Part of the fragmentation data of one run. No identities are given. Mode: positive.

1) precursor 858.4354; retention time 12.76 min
421.2224 100
438.2493 52
422.2205 22
439.2545 10
317.2090 9
423.2306 6
335.2197 5
403.2181 4
315.1963 3
440.2570 3
287.2068 3
300.2393 3
143.1157 3
441.2669 3
445.2736 3
597.3373 3

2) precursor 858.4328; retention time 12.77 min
421.2247 100
438.2450 38
422.2264 21
403.2129 13
439.2487 11
317.2199 6
423.2310 5
335.2769 4
405.2237 4
403.2886 4
299.1979 4
317.1743 3
393.2997 3
468.2563 3

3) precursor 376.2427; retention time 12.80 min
293.1920 100
302.1903 85
209.1382 64
292.1955 49
255.2181 43
275.1698 40
147.1173 40
107.0866 39
91.0559 36
93.0711 36
135.0398 30
81.0718 28
358.2376 27
303.1861 27
133.0977 26
121.1004 25
149.1357 25
165.1272 25
191.1419 25
185.1389 24
218.1310 24
273.2222 23

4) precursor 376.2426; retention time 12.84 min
302.1876 100
292.1991 65
293.1887 63
209.1291 29
303.1980 23
358.2500 20
275.1783 13
294.1902 10
95.0843 9
125.0708 7
135.1167 7
255.2061 7
273.2172 6
210.1272 6
219.1266 6
359.2608 6
275.2163 6
199.1548 5
218.1279 5
208.1411 5
185.1376 5
67.0524 5

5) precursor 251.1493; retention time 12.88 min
149.0960 100
111.0445 74
93.0702 57
121.0997 56
85.0644 46
107.0863 42
97.0654 40
79.0541 38
151.0742 35
131.0845 30
121.0647 30
91.0518 27
105.0723 23
67.0528 21
95.0861 21
150.0937 20
145.0996 19
119.0849 18
83.0484 16
77.0391 15
81.0691 15
151.1125 14

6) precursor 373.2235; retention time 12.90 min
119.0837 100
95.0864 98
302.1823 90
147.1157 78
293.1881 76
269.2270 76
292.1992 60
213.1636 52
105.0682 39
133.1008 39
161.1326 38
175.1485 38
157.0993 37
107.0812 37
145.1038 37
159.1176 37
93.0681 36
173.1321 35
109.1033 33
131.0811 33
209.1314 32
171.1165 30

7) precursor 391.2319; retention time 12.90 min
376.2588 100
93.0704 14
119.0845 11
377.2600 11
95.0857 9
121.1016 9
81.0696 8
135.1169 8
133.1004 7
161.1312 7
107.0854 7
109.1016 7
147.1168 7
145.0996 7
269.2274 6
105.0685 6
173.1338 5
131.0850 5
159.1171 4
213.1644 4
91.0541 4
287.2385 4

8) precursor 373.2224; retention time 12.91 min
269.2294 100
95.0869 98
119.0859 86
145.1021 80
293.1854 75
173.1291 73
213.1660 70
292.2004 66
107.0883 52
93.0680 50
147.1155 50
109.1009 47
105.0684 45
302.1828 44
121.1023 42
67.0564 39
275.1788 38
171.1150 36
159.1130 35
358.2385 34
149.1455 34
185.1278 33

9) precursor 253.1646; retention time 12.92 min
85.0648 100
93.0696 90
107.0856 82
81.0694 52
135.0808 40
79.0544 32
111.0437 31
69.0690 30
105.0692 29
67.0549 24
121.0993 23
149.0955 20
91.0562 18
109.1020 16
133.1048 16
95.0867 14
151.1101 13
123.1161 12
73.0285 12
86.0658 12
97.0271 12
111.0810 11

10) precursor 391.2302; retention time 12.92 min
376.2589 100
93.0696 14
107.0851 13
119.0846 13
121.1008 13
95.0861 12
377.2594 12
145.1003 10
135.1169 10
269.2268 10
123.1144 10
133.1006 9
147.1167 9
109.1012 9
161.1356 7
287.2397 6
131.0848 6
81.0711 6
173.1324 6
91.0534 5
105.0699 5
159.1178 5

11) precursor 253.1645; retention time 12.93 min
107.0863 100
85.0651 76
135.0808 52
81.0693 40
93.0695 33
67.0533 33
79.0557 31
105.0703 27
133.1004 25
95.0852 24
108.0875 24
91.0552 22
69.0707 17
111.0438 16
109.0999 15
121.0990 15
109.0640 13
123.1157 13
107.0447 10
125.0940 10
119.0845 9
86.0694 9

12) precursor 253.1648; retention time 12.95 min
107.0849 100
85.0643 78
81.0694 44
79.0528 36
135.0816 31
93.0693 29
91.0546 29
67.0533 24
109.0998 14
105.0714 14
95.0849 13
133.1025 12
123.1163 9
69.0703 8
125.0921 7
97.0986 7
121.1003 6
109.0645 6
111.0415 6
77.0367 6
111.0776 6
71.0462 6

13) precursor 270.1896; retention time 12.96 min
85.0648 100
107.0849 64
135.0793 40
81.0693 15
93.0714 15
153.0898 14
109.1011 12
133.1024 12
253.1816 10
123.1154 10
79.0531 9
86.0665 9
151.1131 9
105.0718 7
108.0868 7
136.0808 7
161.0994 6
95.0855 6
111.0823 6
71.0484 5
121.0997 5
83.0859 4

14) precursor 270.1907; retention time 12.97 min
85.0648 100
107.0850 49
135.0815 35
153.0878 18
95.0869 15
81.0696 14
253.1798 13
123.1179 12
93.0679 12
151.1087 11
111.0803 10
79.0540 9
86.0676 9
133.1033 9
67.0548 8
105.0711 7
69.0700 7
125.0926 6
108.0888 6
91.0531 6
57.0728 5
119.0869 5

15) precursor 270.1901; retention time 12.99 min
85.0643 100
107.0858 43
135.0810 42
81.0682 17
93.0706 15
121.0992 12
151.1091 11
109.0990 11
153.0886 10
253.1807 10
95.0844 10
86.0714 9
105.0741 9
91.0556 9
125.0962 9
111.0781 8
79.0538 7
123.1157 7
133.0992 6
94.0730 5
67.0556 5
167.0340 4

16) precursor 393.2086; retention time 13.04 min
376.2600 100
377.2647 33
119.0879 11
145.0991 10
159.1179 9
271.2142 6
81.0715 6
147.1153 6
302.2031 5
289.2047 5
161.1317 5
253.1886 5
197.1351 4
69.0644 4
175.1487 4
97.0642 4
185.1439 4
149.1299 4
359.2178 4
169.0955 4
109.1071 3
67.0709 3

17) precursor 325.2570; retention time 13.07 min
95.0850 100
109.1005 75
81.0700 67
121.1000 51
93.0700 47
107.0859 46
123.1167 44
83.0856 28
69.0689 25
119.0863 24
135.1160 24
147.1150 23
133.1027 22
67.0540 21
91.0560 20
105.0691 19
149.1305 19
79.0554 19
159.1180 18
161.1298 15
163.1487 15
145.1000 14

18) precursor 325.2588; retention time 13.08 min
95.0860 100
109.1010 72
81.0695 62
121.1008 46
107.0862 46
123.1153 45
93.0721 34
147.1163 29
67.0548 28
119.0840 25
135.1183 23
83.0854 23
163.1463 21
69.0689 21
91.0529 21
79.0542 20
105.0694 19
133.1001 19
137.1344 16
145.0995 14
159.1166 14
97.1010 13

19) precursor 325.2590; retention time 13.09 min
81.0695 100
95.0856 92
107.0861 72
109.1006 69
123.1156 68
121.1009 66
93.0702 63
133.0990 49
119.0851 45
83.0848 43
135.1152 41
105.0699 35
91.0534 28
149.1336 28
67.0548 28
79.0540 27
137.1320 27
159.1170 25
131.0856 25
97.1006 23
69.0691 22
147.1176 21

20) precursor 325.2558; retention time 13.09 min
95.0856 100
81.0702 95
109.1003 81
107.0859 81
121.1009 69
93.0688 59
123.1178 56
135.1204 50
79.0539 46
83.0854 43
119.0874 31
105.0672 31
137.1311 29
149.1294 29
69.0697 29
131.0838 28
147.1175 28
67.0538 25
163.1461 24
133.1010 23
161.1329 22
187.1496 20

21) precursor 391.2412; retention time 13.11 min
376.2641 100
377.2553 13
95.0842 9
105.0680 9
97.0586 9
107.0896 7
193.1529 7
123.1119 6
81.0672 6
79.0509 6
123.0933 6
83.0466 5
109.1036 5
269.2314 5
97.1039 5
134.1004 5
173.1238 5
121.0649 5
175.1443 5
227.2234 4
93.0681 4
83.0849 4

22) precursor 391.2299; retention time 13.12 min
376.2579 100
377.2497 13
159.1156 11
147.1190 8
161.1256 7
112.0907 6
135.1156 6
81.0693 6
95.0869 6
137.1275 6
67.0517 5
145.1033 5
93.0710 5
213.1636 5
175.1740 5
121.0954 5
176.1453 5
287.2174 4
91.0517 4
171.1137 4
131.0853 4
109.0984 4

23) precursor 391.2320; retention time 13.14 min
376.2600 100
109.0992 18
377.2643 15
93.0705 13
107.0858 13
81.0726 10
287.2298 9
135.1167 9
149.1300 9
119.0835 8
121.0984 7
213.1665 7
185.1347 6
133.0989 6
131.0874 6
156.8188 5
269.2220 5
189.1580 5
123.1164 5
163.1582 5
199.1494 5
175.1595 5

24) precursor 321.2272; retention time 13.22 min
95.0857 100
81.0697 84
107.0851 63
93.0700 62
109.1011 60
105.0701 49
119.0858 49
133.1010 48
121.1008 46
123.1168 46
145.1013 44
69.0699 42
159.1166 38
83.0850 35
67.0543 34
131.0849 34
79.0540 34
91.0547 33
123.0811 32
147.1167 32
135.1168 28
161.1311 25

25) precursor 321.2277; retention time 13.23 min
95.0858 100
81.0698 74
107.0854 65
93.0702 59
109.1010 55
133.1012 50
123.1164 46
105.0698 46
119.0859 46
121.1015 41
69.0697 40
83.0853 38
145.1012 38
159.1168 37
123.0808 34
147.1170 32
135.1163 30
91.0544 30
79.0538 29
67.0543 29
131.0854 28
161.1317 22

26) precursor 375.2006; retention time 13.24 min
95.0495 100
83.0497 64
201.1277 63
315.1964 37
191.1441 23
175.1468 22
95.0850 17
67.0558 16
173.1296 15
133.0978 12
119.0857 12
113.0958 11
269.1924 10
202.1322 10
316.1916 10
333.1971 9
302.1807 8
233.1528 8
96.0516 7
163.1467 7
175.0747 7
287.2098 6

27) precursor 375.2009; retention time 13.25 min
95.0491 100
83.0488 73
201.1276 63
315.1974 36
191.1429 29
297.1807 23
173.1317 20
177.1278 19
67.0521 15
316.1963 15
175.1501 14
119.0850 14
133.1038 13
231.1488 12
202.1282 11
95.0865 10
269.1965 10
302.1856 9
203.1463 9
123.1157 8
219.1354 8
333.2041 8

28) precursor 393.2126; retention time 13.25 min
191.1429 100
376.2618 86
201.1279 83
297.1709 74
95.0489 67
219.1362 64
175.1485 50
133.1036 43
251.1647 33
209.1555 31
119.0840 26
113.0934 25
173.1325 23
121.1015 23
255.1645 22
192.1456 21
203.1404 20
377.2724 18
315.2004 18
83.0488 14
175.1108 13
134.1025 13

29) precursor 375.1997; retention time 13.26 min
95.0499 100
83.0496 70
201.1252 62
315.1976 40
191.1453 29
95.0850 24
67.0547 24
113.0967 20
202.1280 17
233.1513 15
96.0518 15
297.1773 15
173.1336 14
133.1001 14
269.1979 12
333.2050 12
219.1352 11
119.0848 11
175.1474 10
173.0952 10
135.0806 10
302.1904 10

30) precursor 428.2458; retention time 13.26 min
201.1280 100
297.1738 91
95.0484 80
191.1431 79
113.0963 78
315.1964 65
375.2136 62
219.1370 50
175.1488 47
237.1501 45
269.1920 33
298.1736 27
95.0863 23
255.1563 23
333.1965 23
133.1016 21
119.0846 21
220.1372 19
177.1324 18
247.1308 17
231.1405 16
251.1681 16

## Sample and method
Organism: Eremophila platycalyx
Instrument: micrOTOF-Q II
Phylogenetic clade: h11
Setting: eremean
Material: leaf extract
Study: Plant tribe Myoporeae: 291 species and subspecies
